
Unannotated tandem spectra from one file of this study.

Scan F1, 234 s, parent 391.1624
88.9427 3
187.9300 3
216.0332 20
241.1334 34
261.1367 4
263.1144 16
273.0619 4
335.0985 5
391.1618 100

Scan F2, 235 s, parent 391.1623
65.0614 13
149.0236 19
170.9676 13
187.0873 57
219.9898 22
241.1335 100
263.1162 18
335.1001 26
391.1609 55

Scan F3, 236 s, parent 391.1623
130.0765 14
187.0869 68
209.7719 14
219.9810 26
241.1342 100
263.1160 17
335.1001 86
391.1616 64

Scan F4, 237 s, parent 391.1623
129.9116 2
216.0399 12
241.1335 28
263.1151 21
335.0998 10
391.1625 100

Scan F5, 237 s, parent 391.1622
93.8843 13
110.9964 17
160.0756 31
187.0860 100
219.9910 29

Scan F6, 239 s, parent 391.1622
144.0212 2
144.0372 2
187.0864 2
216.0370 13
241.1327 26
263.1155 22
304.2457 3
335.0984 4
391.1624 100

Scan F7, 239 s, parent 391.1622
76.1093 14
187.0865 53
219.9980 16
241.1341 100
258.9487 14
335.1014 31
391.1631 30

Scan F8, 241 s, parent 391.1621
183.1149 3
216.0301 20
221.9761 4
241.1324 30
263.1151 18
304.2566 4
335.0995 6
348.1034 4
391.1621 100

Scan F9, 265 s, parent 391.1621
59.0197 85
93.7753 78
312.1161 100

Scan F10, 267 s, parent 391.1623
62.0927 21
103.0234 19
187.0867 47
219.9897 25
241.1339 100
263.1149 30
335.1006 34

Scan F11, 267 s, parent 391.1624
104.1391 56
187.0864 100
219.9913 92
236.2776 70
345.1290 52
352.1246 63

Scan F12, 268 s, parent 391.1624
61.9582 52
187.0872 100
219.9954 81
265.8618 65

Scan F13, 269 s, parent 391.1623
136.8318 3
216.0342 21
233.1477 4
235.8718 3
241.1331 31
263.1161 20
391.1624 100

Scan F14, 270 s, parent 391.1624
53.2029 22
187.0869 100
219.9925 50

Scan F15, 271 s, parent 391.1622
141.0901 23
187.0871 34
241.1314 100
311.0529 22
335.0991 44
391.1613 23

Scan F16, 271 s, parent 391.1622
113.0056 47
160.0754 61
187.0864 100
219.9906 83

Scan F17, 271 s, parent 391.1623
57.0271 4
216.0460 15
241.1333 27
263.1152 9
304.2573 5
391.1635 100

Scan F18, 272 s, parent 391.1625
154.1030 62
157.8661 55
172.0617 75
187.0857 78
241.1329 100

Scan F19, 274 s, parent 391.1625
65.0314 63
110.0836 59
136.9879 71
219.9893 98
241.1322 100

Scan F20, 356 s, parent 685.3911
304.2703 2
625.2508 1
625.3704 100
625.4675 1
625.4922 1
666.3926 3
685.3917 26

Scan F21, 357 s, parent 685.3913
56.6546 4
69.1078 5
69.4827 6
72.8192 5
80.4353 5
110.3906 4
219.9930 6
277.7260 5
625.3712 100

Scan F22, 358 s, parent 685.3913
65.4571 91
109.1613 92
112.9497 91
116.6759 87
124.8140 91
128.0943 90
164.4868 92
280.4040 100
291.6699 95

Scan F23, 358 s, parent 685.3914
50.9735 2
66.0611 2
73.0114 2
181.7891 2
304.2440 6
568.0796 2
625.3708 100
685.3914 29

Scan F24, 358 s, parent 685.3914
150.1245 27
161.9368 27
219.9768 27
340.1644 26
375.2022 22
625.3686 100

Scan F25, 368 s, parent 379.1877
67.0544 49
81.0701 100
136.1685 53
149.0236 56
198.2265 54
219.9881 77
290.0669 46

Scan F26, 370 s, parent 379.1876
109.1008 15
123.1166 30
149.0235 27
155.0109 17
196.0488 21
209.0965 17
211.1756 13
216.1583 93
379.1884 100

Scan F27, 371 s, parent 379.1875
149.0225 16
215.2541 100
304.2437 25
322.2204 12
330.2527 13

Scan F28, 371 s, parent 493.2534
101.0395 7
129.1629 6
145.0809 8
170.0605 6
172.9502 7
176.9923 39
177.8479 6
195.0032 100
216.1734 32
269.0384 10
299.2581 86
401.1997 8

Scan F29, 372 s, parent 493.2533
55.0544 18
57.0338 11
57.0702 100
62.9133 10
67.0544 15
69.0702 15
71.0855 21
81.0698 23
95.0856 11
114.9412 11
154.9955 13
220.0016 16
459.5536 11

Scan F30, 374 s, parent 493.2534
57.0703 10
69.0701 4
71.0857 9
81.0700 9
85.1015 3
95.0857 11
109.1013 3
115.0360 3
176.9924 50
195.0029 100
215.2325 10
215.2578 7
243.2327 4
269.0391 8
299.2580 95
299.2968 3
401.2066 11
493.2494 8

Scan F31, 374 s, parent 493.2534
55.0542 11
57.0338 9
57.0701 94
67.0544 13
69.0698 36
71.0856 71
81.0700 30
83.0855 27
85.1011 40
95.0856 51
109.1012 15
115.0365 9
123.1159 10
176.9928 72
195.0035 100
213.0011 8
219.9902 15
299.2579 62

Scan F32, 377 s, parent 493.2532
57.0338 9
57.0701 100
67.0542 21
69.0702 41
71.0855 64
81.0697 35
83.0853 28
85.1012 39
95.0854 49
109.1012 13
115.0356 8
123.1164 8
176.9922 63
195.0033 87
213.0011 9
219.9959 8
299.2581 72
351.8065 7

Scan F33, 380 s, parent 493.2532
55.0544 11
57.0339 13
57.0702 100
67.0542 11
67.9653 7
69.0701 17
71.0854 33
80.0217 7
81.0698 16
95.0857 14
126.0516 8
174.9843 8
219.9925 11
325.0025 8
412.2133 8

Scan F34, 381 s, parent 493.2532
57.0702 10
69.0700 7
71.0857 9
81.0702 7
85.1012 7
95.0855 8
97.1010 3
109.1013 4
123.1170 4
176.9923 54
195.0029 100
215.2310 8
215.2567 8
269.0391 10
299.2581 97
401.2079 11
419.2154 7
493.2547 4

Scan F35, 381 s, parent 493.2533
57.0339 12
57.0702 97
67.0544 11
69.0700 36
71.0856 67
81.0701 39
83.0067 7
83.0857 24
85.1014 46
95.0855 48
97.1019 13
109.1013 16
176.9924 65
195.0025 100
213.0014 11
215.9598 8
220.0055 9
299.2566 57

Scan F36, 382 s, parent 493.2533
57.0700 11
69.0699 8
71.0854 10
81.0698 8
83.0855 3
85.1011 4
95.0854 12
109.1013 3
120.9662 2
176.9924 58
195.0028 100
215.2284 4
215.2550 11
269.0396 11
299.2580 100
304.2654 3
401.2049 11
493.2542 4

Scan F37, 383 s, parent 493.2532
57.0701 9
69.0700 4
71.0857 10
81.0699 3
85.1014 7
95.0856 12
109.1013 3
115.0369 3
176.9922 44
195.0028 100
215.2480 15
269.0399 10
299.2577 100
304.2707 2
339.2507 3
401.2062 11
419.2176 3
493.2522 7

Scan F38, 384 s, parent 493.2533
55.0545 10
57.0337 10
57.0701 100
67.0544 35
69.0698 10
71.0855 40
81.0699 16
83.0856 10
85.1014 10
95.0853 40
187.2279 9
219.9866 13
220.0086 17
374.0553 10

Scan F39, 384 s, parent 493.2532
57.0702 10
69.0702 4
71.0857 10
81.0699 4
83.0856 3
85.1012 4
95.0857 10
109.1016 3
120.9660 3
176.9922 48
195.0028 100
215.2338 6
215.2598 9
269.0402 11
299.2580 90
304.2412 3
401.2063 11
493.2536 7

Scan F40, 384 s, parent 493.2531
57.0337 14
57.0702 100
67.0543 11
69.0701 34
71.0854 78
81.0700 53
83.0858 15
85.1013 41
95.0854 72
97.1017 10
109.1013 17
115.0372 10
176.9916 79
195.0030 96
220.0057 11
225.1460 8
299.2585 95
394.1671 8

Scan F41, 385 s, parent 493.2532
55.0544 11
57.0337 13
57.0702 100
60.9139 7
69.0700 15
71.0855 43
79.0430 7
81.0697 14
85.1011 8
91.8975 7
91.9051 8
95.0851 13
167.1086 7
172.0759 8
220.0047 11
483.9536 9

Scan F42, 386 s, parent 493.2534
57.0337 14
57.0701 100
67.0545 7
69.0697 8
71.0856 58
81.0699 38
83.0854 15
85.1012 40
95.0856 38
109.1012 14
120.9659 10
152.9106 7
170.0664 7
176.9924 72
195.0028 95
256.1608 8
299.2570 72
459.7436 7

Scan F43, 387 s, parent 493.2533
55.0545 12
57.0337 14
57.0702 100
67.0543 18
69.0702 16
71.0857 47
83.0861 7
95.0858 36
162.0757 10
185.1693 9
219.9902 14
340.1503 8
440.8689 10

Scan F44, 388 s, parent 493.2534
57.0701 9
69.0698 4
71.0856 10
81.0700 3
83.0855 3
85.1013 5
95.0856 4
111.1170 3
115.0365 3
176.9923 56
195.0028 100
215.2378 14
269.0393 9
299.2580 95
304.2575 5
401.2081 10
419.2177 3
493.2540 5

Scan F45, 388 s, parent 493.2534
57.0341 12
57.0701 100
69.0700 33
71.0856 71
81.0699 17
83.0854 13
85.1010 45
95.0852 36
97.1012 13
109.1007 11
127.1575 9
150.9017 10
176.9925 65
195.0035 85
220.0119 11
223.9642 9
240.0238 10
299.2572 75

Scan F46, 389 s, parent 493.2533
55.0544 16
57.0337 21
57.0703 100
67.0543 26
69.0700 22
71.0857 48
81.0700 16
95.0859 17
220.0102 13

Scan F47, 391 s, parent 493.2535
57.0702 100
67.0544 27
71.0856 64
81.0700 19
95.0860 19
219.9960 27
246.2184 15
429.2675 16

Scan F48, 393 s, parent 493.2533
57.0703 11
69.0700 5
71.0858 4
80.0576 3
81.0697 3
83.0860 4
95.0853 4
109.1021 3
176.9922 56
195.0029 100
195.0235 4
215.2450 20
269.0400 11
299.2577 89
304.2484 5
384.4477 3
401.2052 7
493.2542 6

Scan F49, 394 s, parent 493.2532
57.0701 11
69.0699 3
69.0824 3
71.0856 6
83.0858 3
95.0858 11
97.1010 3
105.9441 3
123.1165 3
176.9922 60
195.0029 100
215.2491 23
218.2238 3
269.0378 5
299.2579 92
304.0417 3
401.2080 11
493.2503 5

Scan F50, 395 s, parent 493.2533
57.0700 5
69.0700 5
71.0855 13
85.1013 7
95.0852 5
120.9666 3
169.8367 4
176.9923 63
195.0028 96
215.2311 11
215.2590 21
269.0381 6
299.2581 100
299.2945 4
304.2701 4
401.2041 13
407.1100 4
493.2523 6

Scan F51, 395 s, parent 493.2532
55.0547 14
57.0340 15
57.0702 100
67.0544 13
71.0857 24
81.0699 17
129.8503 15
177.8028 12
212.0488 12
220.0163 18
298.0218 15

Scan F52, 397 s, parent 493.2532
57.0701 100
69.0699 16
71.0856 70
81.0703 27
85.1011 28
95.0855 77
109.1013 18
168.0273 15
176.9922 69
195.0032 93
220.0064 30
299.2568 70

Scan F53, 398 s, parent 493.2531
57.0700 100
71.0854 35
86.9859 21
220.0069 33
404.3135 29
436.8144 22
462.8380 21

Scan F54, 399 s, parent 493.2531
57.0702 100
95.0858 18
220.0116 21
275.7993 18
326.7832 17
329.9784 25

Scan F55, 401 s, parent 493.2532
57.0702 97
86.9092 58
220.0070 100
449.7941 76

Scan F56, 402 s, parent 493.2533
57.0699 9
109.1022 7
125.1120 7
176.9926 53
195.0030 100
215.2396 48
215.2643 12
299.2574 81
304.2558 10
401.2036 10
463.1836 8

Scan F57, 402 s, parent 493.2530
57.0701 51
64.9887 22
71.0853 36
81.0699 32
195.0022 100
299.2581 48
385.3432 26

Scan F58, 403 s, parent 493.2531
57.0701 88
60.0062 62
95.0558 74
219.9911 83
220.0121 100

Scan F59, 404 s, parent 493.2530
57.0701 100
71.0856 84
85.1013 53
95.0855 56
195.0030 86
220.0031 79
254.1321 43
299.2593 44

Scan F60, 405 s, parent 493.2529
93.0305 62
102.0198 62
139.0642 66
142.8396 71
219.9952 100
